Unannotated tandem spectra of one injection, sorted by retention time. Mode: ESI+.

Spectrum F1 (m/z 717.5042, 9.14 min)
715.469,100% | 714.458,19% | 713.453,32% | 668.319,19% | 631.417,21% |
575.390,18% | 563.390,25% | 533.376,20% | 379.242,25% | 378.230,22% |
377.228,37% | 363.247,51% | 362.241,83% | 361.235,59% | 360.230,18% |
359.216,18% | 347.180,20% | 321.167,65% | 306.173,23% | 305.172,52% |
303.154,29% | 292.163,50% | 291.156,75% | 275.158,19% | 249.146,24% |
223.129,24% | 191.103,34% | 189.089,22%

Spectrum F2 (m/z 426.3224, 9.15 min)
413.158,10% | 405.267,10% | 371.249,34% | 370.250,100% | 362.260,9% |
356.228,14% | 355.228,14% | 348.228,10% | 347.249,8% | 339.225,9% |
314.187,31% | 313.180,9% | 310.183,12% | 299.165,13% | 291.177,9% |
289.041,8% | 257.196,9% | 245.083,9% | 243.104,9% | 232.126,9% |
222.975,10% | 199.154,10% | 163.942,9% | 161.126,10% | 155.001,11% |
137.098,8% | 136.997,10% | 95.085,9%

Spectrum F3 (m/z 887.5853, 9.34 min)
885.586,5% | 870.555,4% | 869.554,11% | 611.272,5% | 610.272,16% |
609.267,47% | 608.264,17% | 593.259,9% | 592.262,44% | 591.257,100% |
575.271,4% | 560.232,10% | 559.232,28% | 558.231,6% | 551.260,4% |
550.251,11% | 549.246,24% | 548.237,8% | 532.244,11% | 531.238,32% |
522.256,5% | 521.253,5% | 516.243,3% | 515.239,7% | 513.227,4% |
503.241,4% | 484.224,3% | 474.240,3%

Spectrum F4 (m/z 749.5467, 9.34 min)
747.480,20% | 746.507,14% | 712.388,14% | 711.377,79% | 710.382,92% |
709.380,100% | 693.350,14% | 550.392,13% | 549.391,16% | 532.399,13% |
529.315,14% | 481.326,14% | 454.199,12% | 411.289,14% | 395.250,16% |
381.275,18% | 381.240,12% | 381.230,13% | 377.218,13% | 361.235,29% |
321.165,15% | 313.212,31% | 291.190,12% | 275.165,17% | 252.137,12% |
223.131,18% | 193.089,16% | 191.105,14%

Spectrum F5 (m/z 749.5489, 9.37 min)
747.461,24% | 711.374,77% | 710.379,37% | 709.380,100% | 550.394,17% |
549.387,16% | 548.372,17% | 481.311,16% | 465.315,15% | 463.320,26% |
447.278,16% | 395.257,19% | 393.224,16% | 365.241,20% | 362.241,24% |
361.234,38% | 329.214,15% | 316.202,14% | 313.213,29% | 287.202,13% |
263.164,16% | 261.146,14% | 245.148,24% | 229.125,15% | 228.149,15% |
223.135,14% | 219.099,15% | 160.084,17%

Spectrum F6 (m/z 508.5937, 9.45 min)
469.330,73% | 449.305,97% | 447.419,83% | 443.202,80% | 437.239,73% |
429.186,81% | 417.293,69% | 387.342,76% | 386.316,75% | 373.342,90% |
339.226,75% | 330.095,73% | 325.164,95% | 316.133,75% | 316.091,73% |
294.246,71% | 283.175,88% | 268.171,80% | 263.104,73% | 251.159,69% |
235.203,69% | 225.097,85% | 204.957,100% | 168.149,81% | 165.087,80% |
161.054,71% | 139.091,86% | 95.087,78%

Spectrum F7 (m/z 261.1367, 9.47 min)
259.286,51% | 259.126,65% | 258.277,60% | 244.054,59% | 243.914,83% |
243.886,60% | 236.248,65% | 204.117,60% | 204.055,60% | 203.067,68% |
189.158,73% | 175.071,60% | 174.095,59% | 157.117,87% | 157.060,70% |
151.114,60% | 149.119,65% | 148.120,57% | 143.923,67% | 143.069,100% |
139.056,79%

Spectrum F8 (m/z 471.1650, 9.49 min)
469.393,7% | 469.297,9% | 469.157,100% | 469.081,3% | 468.310,4% |
451.236,3% | 431.147,3% | 367.100,4% | 365.740,4% | 337.231,4% |
336.223,7% | 335.219,22% | 277.205,4% | 276.251,3% | 276.200,4% |
275.198,16% | 265.971,4% | 259.133,5% | 258.117,4% | 253.218,5% |
173.154,4% | 163.078,3% | 161.133,5% | 158.924,5% | 155.141,4% |
123.113,3% | 123.051,3% | 109.105,6%

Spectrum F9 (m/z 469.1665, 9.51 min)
467.320,8% | 465.347,6% | 464.540,6% | 434.977,6% | 427.307,7% |
391.317,6% | 338.174,6% | 336.222,31% | 335.220,100% | 293.210,6% |
276.199,7% | 275.197,29% | 268.845,6% | 235.199,9% | 225.221,28% |
207.209,11% | 203.114,6% | 191.183,6% | 172.123,6% | 156.925,7% |
143.083,6% | 139.105,6% | 138.134,6% | 133.104,7% | 123.114,7% |
122.061,6% | 118.965,5% | 109.101,12%

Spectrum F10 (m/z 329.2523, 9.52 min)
327.257,42% | 327.215,70% | 327.173,71% | 291.235,36% | 283.208,44% |
257.225,43% | 251.162,39% | 245.888,44% | 241.195,39% | 238.956,41% |
235.193,44% | 199.149,43% | 190.897,41% | 187.145,100% | 185.118,45% |
183.116,45% | 175.152,56% | 175.007,54% | 165.056,42% | 161.139,40% |
157.100,78% | 141.072,50% | 105.073,53%

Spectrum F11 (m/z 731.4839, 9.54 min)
729.458,32% | 728.464,25% | 727.466,53% | 713.448,23% | 684.318,34% |
657.375,25% | 643.383,24% | 544.330,28% | 429.273,25% | 379.245,52% |
377.229,91% | 375.215,28% | 362.241,26% | 361.234,100% | 360.224,38% |
359.216,43% | 347.180,23% | 337.160,28% | 329.220,22% | 322.173,39% |
321.166,34% | 303.159,65% | 277.168,25% | 276.164,34% | 275.161,79% |
223.129,90% | 209.115,29% | 207.094,27%

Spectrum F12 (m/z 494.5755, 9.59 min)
492.104,74% | 479.274,100% | 461.419,72% | 429.293,100% | 413.119,72% |
387.008,79% | 377.247,78% | 355.269,71% | 351.259,84% | 333.139,74% |
329.249,93% | 323.228,72% | 318.192,72% | 273.150,71% | 263.165,83% |
261.115,79% | 211.146,72% | 179.150,91% | 167.061,72% | 155.110,86% |
147.121,81% | 145.105,78% | 131.088,83% | 129.070,76% | 123.050,78% |
121.098,79% | 109.104,76% | 95.089,72%

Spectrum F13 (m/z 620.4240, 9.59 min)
618.504,37% | 618.421,78% | 617.940,42% | 617.385,37% | 617.309,100% |
599.311,37% | 576.339,56% | 563.430,37% | 483.283,38% | 404.219,52% |
349.214,46% | 328.167,39% | 326.237,56% | 323.364,44% | 315.190,39% |
300.195,39% | 299.134,39% | 293.294,37% | 263.162,48% | 261.222,43% |
254.123,37% | 235.208,39% | 165.125,41% | 149.131,74% | 149.097,38% |
148.124,42% | 147.116,67% | 133.102,36%

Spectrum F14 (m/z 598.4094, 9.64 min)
596.409,91% | 596.392,87% | 595.381,100% | 587.927,30% | 582.285,29% |
580.432,33% | 560.261,32% | 553.334,33% | 515.326,34% | 503.342,32% |
464.250,44% | 385.378,29% | 367.348,30% | 338.216,32% | 305.178,32% |
275.125,34% | 234.187,61% | 234.126,35% | 227.202,35% | 226.950,28% |
221.150,32% | 186.056,29% | 183.117,30% | 167.072,34% | 151.077,35% |
139.063,32% | 133.101,29% | 130.155,35%

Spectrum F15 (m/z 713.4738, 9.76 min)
711.442,29% | 709.432,15% | 533.378,29% | 515.337,17% | 443.281,19% |
379.248,30% | 377.230,86% | 376.215,23% | 375.215,29% | 363.250,19% |
362.242,37% | 361.235,100% | 360.228,38% | 359.221,25% | 358.219,29% |
347.184,21% | 329.174,33% | 321.168,45% | 319.149,26% | 305.243,21% |
305.171,45% | 304.160,18% | 303.157,70% | 279.158,22% | 276.167,18% |
275.163,33% | 249.148,18% | 223.132,51%

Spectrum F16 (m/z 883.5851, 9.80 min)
881.549,5% | 870.545,4% | 869.553,8% | 717.498,3% | 610.274,13% |
609.271,47% | 608.264,20% | 593.277,5% | 592.265,34% | 591.263,100% |
590.258,6% | 576.245,4% | 575.272,3% | 560.242,9% | 559.236,23% |
558.229,3% | 550.256,10% | 549.252,13% | 548.243,8% | 541.227,4% |
536.249,5% | 532.244,5% | 531.239,33% | 515.246,4% | 504.247,4% |
503.249,8% | 502.243,3% | 459.289,3%

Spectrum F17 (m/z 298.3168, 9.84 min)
296.116,10% | 289.188,16% | 259.077,16% | 258.280,17% | 258.253,23% |
257.247,100% | 252.878,23% | 251.200,14% | 247.226,11% | 237.120,13% |
233.125,13% | 229.218,26% | 220.121,14% | 173.172,11% | 151.072,11% |
131.106,11% | 111.994,14%

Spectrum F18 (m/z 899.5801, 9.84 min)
897.547,52% | 895.550,95% | 659.401,52% | 648.411,59% | 530.283,52% |
447.242,99% | 425.271,55% | 363.186,71% | 361.239,56% | 339.241,61% |
337.268,57% | 332.090,57% | 329.197,58% | 325.192,53% | 321.163,51% |
311.194,51% | 295.133,100% | 276.172,52% | 275.164,52% | 261.145,75% |
259.135,58% | 257.226,51% | 229.118,74% | 225.151,55% | 225.096,65% |
223.127,59% | 215.103,55% | 205.085,51%

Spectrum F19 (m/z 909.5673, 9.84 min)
906.618,22% | 838.726,20% | 634.881,29% | 632.257,46% | 631.250,100% |
627.271,20% | 613.237,36% | 588.265,52% | 587.261,34% | 581.216,45% |
556.240,27% | 555.244,72% | 538.230,50% | 537.228,93% | 526.233,20% |
441.202,22% | 416.187,23% | 381.247,23% | 366.170,20% | 345.239,22% |
339.184,20% | 261.090,20% | 231.121,24% | 226.953,46% | 223.134,23% |
205.082,20% | 123.050,20% | 99.977,20%

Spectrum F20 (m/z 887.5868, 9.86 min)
885.586,3% | 884.583,3% | 871.573,3% | 870.562,11% | 869.557,16% |
749.541,4% | 611.279,5% | 610.274,22% | 609.273,57% | 608.261,17% |
593.268,12% | 592.263,40% | 591.262,100% | 590.254,10% | 561.239,3% |
560.236,11% | 559.234,22% | 550.249,6% | 549.250,19% | 548.243,6% |
536.246,3% | 532.245,11% | 531.239,25% | 515.246,7% | 504.251,5% |
503.244,6% | 485.227,4% | 459.214,4%

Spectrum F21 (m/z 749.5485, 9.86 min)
747.519,20% | 732.520,15% | 712.377,22% | 711.383,44% | 710.383,70% |
709.382,100% | 704.280,14% | 696.358,12% | 659.471,14% | 581.392,14% |
579.405,12% | 501.358,12% | 441.293,12% | 423.327,13% | 413.265,14% |
345.196,12% | 329.216,23% | 329.178,12% | 327.194,12% | 314.219,12% |
313.212,22% | 263.165,12% | 259.183,13% | 259.133,23% | 243.132,22% |
223.132,19% | 177.088,25% | 161.056,14%

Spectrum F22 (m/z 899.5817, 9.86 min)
896.546,75% | 614.427,40% | 599.382,78% | 559.366,50% | 559.324,46% |
535.286,43% | 531.312,47% | 495.328,42% | 361.235,63% | 340.241,48% |
329.172,67% | 323.089,40% | 309.097,48% | 297.187,87% | 295.135,100% |
291.987,40% | 277.238,41% | 259.127,39% | 245.119,50% | 244.138,43% |
239.126,44% | 226.948,69% | 217.118,67% | 206.167,40% | 203.149,40% |
192.112,39% | 165.097,40% | 119.048,47%

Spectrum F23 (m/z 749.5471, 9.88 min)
749.537,100% | 747.515,6% | 731.527,3% | 715.541,2% | 712.381,5% |
711.381,23% | 710.388,16% | 709.382,36% | 704.276,3% | 561.427,3% |
479.385,3% | 429.261,2% | 375.216,2% | 361.235,5% | 345.208,3% |
343.226,3% | 329.216,2% | 313.214,3% | 294.141,3% | 293.141,4% |
261.148,2% | 245.150,3% | 245.116,2% | 229.117,2% | 223.130,3% |
208.152,2% | 193.084,3% | 147.075,2%

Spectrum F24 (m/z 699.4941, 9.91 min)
697.460,69% | 695.443,15% | 631.457,21% | 533.383,31% | 532.359,18% |
531.369,45% | 449.323,15% | 429.289,16% | 363.246,17% | 362.245,54% |
361.235,100% | 360.228,48% | 359.224,28% | 345.241,43% | 332.231,18% |
306.180,27% | 305.174,52% | 303.152,50% | 276.165,19% | 275.163,99% |
273.182,20% | 261.145,16% | 233.152,17% | 226.953,30% | 223.136,20% |
209.115,23% | 191.103,71% | 189.089,40%

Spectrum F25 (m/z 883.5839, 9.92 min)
881.573,2% | 870.562,4% | 869.559,8% | 611.268,4% | 610.273,10% |
609.271,52% | 608.895,2% | 608.260,16% | 593.265,8% | 592.260,23% |
591.261,100% | 590.251,7% | 560.241,6% | 559.232,24% | 550.253,9% |
549.249,17% | 548.240,10% | 537.256,2% | 536.249,4% | 532.240,11% |
531.239,31% | 521.255,3% | 520.242,2% | 515.241,5% | 514.238,3% |
513.225,3% | 503.241,8% | 485.228,4%

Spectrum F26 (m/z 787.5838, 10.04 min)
716.477,21% | 715.475,11% | 446.257,18% | 414.270,54% | 413.265,61% |
399.207,15% | 395.304,32% | 394.302,45% | 393.297,100% | 362.232,12% |
361.236,10% | 357.198,11% | 346.209,11% | 345.246,10% | 345.201,49% |
302.264,11% | 302.143,13% | 289.138,13% | 257.156,21% | 245.154,17% |
232.142,11% | 231.103,11% | 228.075,11% | 226.953,13% | 184.955,11% |
178.099,13% | 177.085,24% | 129.088,11%

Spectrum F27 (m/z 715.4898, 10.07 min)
713.457,13% | 712.435,14% | 641.400,17% | 533.376,15% | 527.334,16% |
443.304,15% | 443.275,14% | 409.204,12% | 377.234,13% | 362.237,16% |
361.236,48% | 360.222,27% | 359.221,14% | 321.166,27% | 319.148,22% |
306.169,18% | 305.172,50% | 304.160,23% | 303.157,100% | 275.162,35% |
262.149,12% | 237.276,12% | 236.139,12% | 232.150,12% | 223.129,19% |
199.130,14% | 167.110,21% | 161.091,15%

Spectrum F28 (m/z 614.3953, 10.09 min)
612.443,50% | 612.413,37% | 569.240,80% | 559.320,56% | 558.317,42% |
457.109,80% | 421.247,37% | 419.236,37% | 413.265,30% | 372.187,49% |
364.180,32% | 346.988,35% | 346.006,30% | 344.989,64% | 329.973,41% |
328.976,30% | 326.978,79% | 319.012,87% | 316.126,30% | 307.115,49% |
301.000,100% | 263.059,79% | 249.051,54% | 249.030,46% | 226.949,40% |
194.997,40% | 185.985,30% | 149.023,59%

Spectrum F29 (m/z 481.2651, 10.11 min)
481.264,23% | 479.444,3% | 479.239,4% | 478.414,3% | 472.826,3% |
466.305,3% | 463.351,3% | 438.263,4% | 416.499,3% | 415.266,5% |
414.270,29% | 414.038,3% | 413.267,100% | 390.729,3% | 381.220,3% |
324.077,3% | 318.266,3% | 301.132,3% | 277.198,3% | 267.171,3% |
256.256,3% | 226.959,3% | 209.037,3% | 205.096,4% | 190.032,3% |
181.097,3% | 149.090,3% | 94.063,3%

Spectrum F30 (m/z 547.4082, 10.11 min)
545.369,32% | 544.393,7% | 530.397,7% | 529.383,7% | 527.367,10% |
457.264,7% | 415.280,12% | 414.271,21% | 413.267,100% | 413.135,9% |
397.247,7% | 387.216,8% | 347.238,8% | 312.168,8% | 306.142,7% |
305.140,21% | 301.130,7% | 279.146,9% | 279.121,13% | 219.099,18% |
213.088,8% | 194.089,8% | 177.088,9% | 166.061,38% | 166.021,9% |
151.038,7% | 149.097,15% | 140.144,7%

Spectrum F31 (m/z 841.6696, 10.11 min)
670.489,4% | 566.882,7% | 489.344,5% | 457.215,5% | 456.213,6% |
455.268,5% | 455.209,12% | 454.299,4% | 452.381,18% | 451.375,67% |
415.273,6% | 414.270,18% | 413.320,5% | 413.265,100% | 411.894,4% |
398.482,5% | 375.292,7% | 371.172,5% | 358.879,5% | 347.247,6% |
329.162,4% | 303.050,4% | 301.196,4% | 301.139,11% | 289.174,4% |
226.952,12% | 189.087,5% | 185.993,4%

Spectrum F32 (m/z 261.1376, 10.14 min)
259.278,98% | 259.164,44% | 259.137,100% | 259.110,45% | 246.225,86% |
245.229,45% | 219.218,64% | 218.205,50% | 203.180,35% | 201.156,39% |
181.081,42% | 147.111,38% | 145.102,44% | 137.133,53% | 133.101,36% |
111.121,67% | 107.086,44% | 103.055,48% | 95.085,49%

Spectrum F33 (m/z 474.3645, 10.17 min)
472.376,48% | 471.330,52% | 459.268,58% | 457.396,45% | 456.273,48% |
453.810,58% | 439.026,53% | 429.289,62% | 391.327,49% | 346.285,53% |
343.237,52% | 305.150,46% | 303.154,47% | 284.128,48% | 282.139,100% |
270.980,45% | 251.140,54% | 250.103,52% | 225.082,60% | 216.922,44% |
210.158,54% | 165.086,56% | 149.136,62% | 147.079,44% | 143.083,47% |
105.073,55% | 94.071,53% | 93.070,59%

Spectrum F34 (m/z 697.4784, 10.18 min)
695.447,13% | 693.475,9% | 616.420,8% | 615.427,16% | 563.392,9% |
531.364,12% | 527.343,7% | 413.265,8% | 411.251,10% | 363.246,19% |
362.246,44% | 361.235,40% | 360.227,42% | 359.217,38% | 331.202,11% |
321.165,7% | 319.224,9% | 306.173,9% | 305.173,20% | 304.159,24% |
303.157,100% | 292.202,7% | 276.165,14% | 275.163,22% | 237.144,8% |
223.130,16% | 191.103,14% | 189.090,16%

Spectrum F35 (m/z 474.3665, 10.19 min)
472.488,44% | 472.352,51% | 472.298,47% | 471.365,46% | 436.190,49% |
429.318,45% | 377.208,52% | 342.187,47% | 319.122,44% | 318.206,46% |
305.237,49% | 285.218,46% | 282.137,57% | 246.156,51% | 245.195,54% |
221.119,68% | 218.970,45% | 211.157,46% | 201.086,46% | 195.100,100% |
189.171,48% | 188.081,47% | 177.109,45% | 176.139,56% | 157.100,52% |
149.138,67% | 137.014,49% | 131.985,46%

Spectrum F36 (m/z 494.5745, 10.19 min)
494.567,100% | 492.455,5% | 492.368,5% | 492.301,8% | 471.783,5% |
453.361,4% | 452.361,5% | 425.261,5% | 402.205,6% | 375.321,5% |
327.079,4% | 312.326,4% | 270.309,5% | 264.066,5% | 263.071,7% |
255.238,5% | 242.287,6% | 235.144,5% | 226.950,9% | 225.127,6% |
225.079,5% | 217.057,4% | 216.026,4% | 199.154,6% | 198.024,5% |
158.954,4% | 149.133,5% | 101.097,6%

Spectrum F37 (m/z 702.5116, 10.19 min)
700.482,57% | 699.480,100% | 699.399,13% | 698.473,37% | 615.425,29% |
528.336,14% | 527.323,13% | 447.315,9% | 430.915,11% | 363.926,10% |
363.251,16% | 362.234,16% | 361.233,19% | 360.223,16% | 359.222,17% |
331.226,11% | 306.184,11% | 305.171,56% | 304.158,30% | 303.156,90% |
289.174,9% | 276.168,16% | 275.196,15% | 275.162,25% | 227.952,10% |
226.953,29% | 223.130,19% | 191.106,19%

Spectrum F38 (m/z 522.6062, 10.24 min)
520.572,34% | 520.326,20% | 519.378,26% | 505.498,16% | 490.350,17% |
485.295,17% | 482.340,22% | 481.289,100% | 457.981,18% | 415.316,17% |
395.177,19% | 357.209,18% | 321.865,28% | 311.096,18% | 303.264,18% |
267.121,18% | 235.146,22% | 184.884,34% | 181.951,19% | 177.082,16% |
167.140,17% | 165.128,16% | 165.088,20% | 163.077,23% | 157.106,18% |
134.066,20% | 117.062,18% | 108.964,17%

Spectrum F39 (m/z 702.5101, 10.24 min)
700.479,68% | 699.475,100% | 698.465,34% | 563.388,9% | 501.358,9% |
430.912,17% | 414.272,14% | 413.270,23% | 363.244,28% | 362.238,26% |
361.236,43% | 360.226,42% | 359.216,15% | 345.239,10% | 333.242,14% |
312.192,16% | 306.175,11% | 305.171,69% | 304.159,21% | 303.156,74% |
276.164,13% | 275.160,20% | 233.146,10% | 226.953,14% | 224.137,13% |
223.127,46% | 191.101,13% | 189.085,9%

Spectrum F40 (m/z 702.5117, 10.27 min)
700.476,44% | 699.472,100% | 698.463,78% | 616.421,13% | 615.416,21% |
528.333,9% | 527.330,8% | 430.915,10% | 413.264,21% | 363.243,12% |
362.237,36% | 361.230,19% | 360.224,14% | 359.214,11% | 333.212,8% |
305.168,44% | 304.159,48% | 303.155,64% | 291.156,7% | 276.164,18% |
275.159,26% | 262.146,9% | 261.145,9% | 226.951,9% | 223.129,23% |
191.099,6% | 189.086,8% | 161.093,6%

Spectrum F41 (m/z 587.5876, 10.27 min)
585.385,43% | 551.134,56% | 550.137,47% | 511.166,45% | 418.258,36% |
345.244,46% | 321.274,100% | 313.181,52% | 299.170,35% | 295.269,37% |
283.268,41% | 276.167,48% | 270.255,36% | 265.286,35% | 265.107,37% |
239.189,38% | 236.249,44% | 225.185,47% | 219.214,35% | 193.167,36% |
189.157,52% | 172.065,35% | 163.110,38% | 161.130,37% | 142.073,37% |
133.102,47% | 116.063,40% | 105.069,44%

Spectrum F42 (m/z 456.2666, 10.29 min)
454.280,10% | 453.342,11% | 439.364,10% | 438.348,14% | 424.270,9% |
422.277,39% | 421.285,48% | 420.278,100% | 414.267,14% | 413.268,58% |
409.405,10% | 329.241,18% | 327.247,10% | 325.363,11% | 319.908,9% |
317.095,10% | 301.209,10% | 298.311,11% | 291.207,10% | 256.294,10% |
242.095,11% | 238.141,10% | 212.115,9% | 201.210,10% | 200.232,11% |
200.201,76% | 184.885,15% | 116.105,18%

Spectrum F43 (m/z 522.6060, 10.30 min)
520.592,100% | 520.485,49% | 514.470,52% | 485.813,66% | 456.272,53% |
445.264,50% | 444.270,70% | 398.238,46% | 369.275,47% | 343.210,53% |
340.315,43% | 328.346,42% | 321.869,42% | 320.332,49% | 318.898,52% |
307.253,45% | 307.221,57% | 303.271,49% | 298.304,45% | 271.288,53% |
258.110,42% | 223.115,45% | 211.093,47% | 208.028,46% | 167.038,55% |
155.105,46% | 151.079,51% | 107.086,49%

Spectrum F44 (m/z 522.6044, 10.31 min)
522.597,100% | 520.579,30% | 519.337,11% | 505.342,8% | 479.385,8% |
463.326,9% | 442.798,9% | 441.305,8% | 384.069,10% | 377.354,8% |
367.179,8% | 337.175,9% | 311.144,9% | 307.169,10% | 298.349,10% |
271.291,9% | 270.319,8% | 255.231,10% | 240.895,9% | 235.153,8% |
235.129,15% | 232.141,11% | 232.029,8% | 133.084,10% | 122.091,11% |
122.052,8% | 121.099,9% | 97.030,11%

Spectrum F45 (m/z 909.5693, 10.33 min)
907.601,19% | 906.846,19% | 906.540,18% | 905.575,39% | 702.868,18% |
634.880,34% | 633.249,33% | 632.256,51% | 631.250,100% | 614.420,18% |
614.247,26% | 613.239,31% | 588.265,33% | 587.269,28% | 582.223,23% |
581.211,52% | 557.231,20% | 556.237,28% | 555.236,80% | 538.231,36% |
537.224,97% | 522.631,26% | 511.254,25% | 480.834,17% | 345.234,20% |
280.897,18% | 227.960,17% | 226.953,56%

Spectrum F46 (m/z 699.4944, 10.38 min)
697.464,75% | 696.373,14% | 615.431,14% | 614.401,18% | 613.405,47% |
564.404,14% | 499.299,14% | 363.250,18% | 362.921,14% | 362.233,27% |
361.235,100% | 360.227,38% | 359.221,20% | 319.188,14% | 306.178,18% |
305.173,37% | 304.160,34% | 303.157,88% | 292.208,16% | 291.154,16% |
276.167,37% | 275.162,38% | 261.145,34% | 245.152,14% | 226.951,21% |
223.130,22% | 191.103,24% | 189.089,16%

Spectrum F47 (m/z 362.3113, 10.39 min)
360.231,31% | 359.226,27% | 359.158,27% | 349.850,34% | 343.337,31% |
316.274,30% | 301.072,29% | 294.926,42% | 293.131,29% | 275.111,27% |
264.157,38% | 254.098,44% | 252.818,31% | 235.131,21% | 230.169,43% |
227.120,27% | 226.952,100% | 224.927,32% | 203.964,34% | 176.115,37% |
174.114,34% | 161.094,32% | 158.961,81% | 129.981,39%

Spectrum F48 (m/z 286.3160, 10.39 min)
284.297,100% | 268.311,24% | 266.199,26% | 243.886,22% | 240.176,19% |
226.215,23% | 220.218,29% | 219.212,21% | 217.098,18% | 202.871,24% |
148.983,23% | 135.118,22% | 131.088,21% | 116.108,29% | 112.042,18% |
111.073,20% | 57.970,19%

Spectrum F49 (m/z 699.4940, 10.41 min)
697.467,71% | 615.424,19% | 614.412,27% | 613.407,73% | 515.371,11% |
499.352,12% | 499.317,10% | 430.913,27% | 363.248,16% | 362.930,10% |
362.239,48% | 361.236,100% | 360.228,38% | 359.218,20% | 321.168,11% |
315.192,19% | 305.175,17% | 304.162,17% | 303.159,70% | 292.165,11% |
291.159,10% | 276.169,39% | 275.163,62% | 261.150,9% | 236.140,21% |
226.954,15% | 223.130,27% | 189.089,13%

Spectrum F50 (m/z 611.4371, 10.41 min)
609.442,100% | 609.351,96% | 608.488,71% | 596.276,61% | 578.454,57% |
549.203,81% | 544.963,57% | 529.331,57% | 496.339,57% | 483.317,77% |
427.288,57% | 327.249,67% | 316.107,79% | 309.206,66% | 306.895,58% |
281.253,65% | 252.897,61% | 246.157,56% | 227.040,70% | 223.137,60% |
201.962,70% | 200.951,57% | 189.057,57% | 179.070,68% | 162.050,57% |
138.128,76% | 130.155,60% | 108.061,56%

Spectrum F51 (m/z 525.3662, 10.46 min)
523.598,65% | 523.386,12% | 522.596,100% | 455.768,6% | 455.315,5% |
454.303,9% | 447.293,6% | 389.857,11% | 361.236,5% | 349.140,7% |
346.243,7% | 345.237,8% | 344.231,13% | 343.229,7% | 320.864,8% |
315.192,28% | 276.160,11% | 275.163,35% | 274.221,6% | 274.192,15% |
273.144,7% | 235.131,24% | 234.159,8% | 221.113,8% | 205.114,6% |
204.108,22% | 203.104,81% | 184.889,8%

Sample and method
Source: Cyanobacteria
MS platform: maXis
Study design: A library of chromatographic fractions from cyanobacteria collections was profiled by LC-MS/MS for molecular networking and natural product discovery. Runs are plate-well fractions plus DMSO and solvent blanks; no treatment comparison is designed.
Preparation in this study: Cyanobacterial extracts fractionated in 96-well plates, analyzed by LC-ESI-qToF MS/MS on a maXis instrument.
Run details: method: LC-ESI-qToF MS/MS, maXis
Study: Cyanobacteria
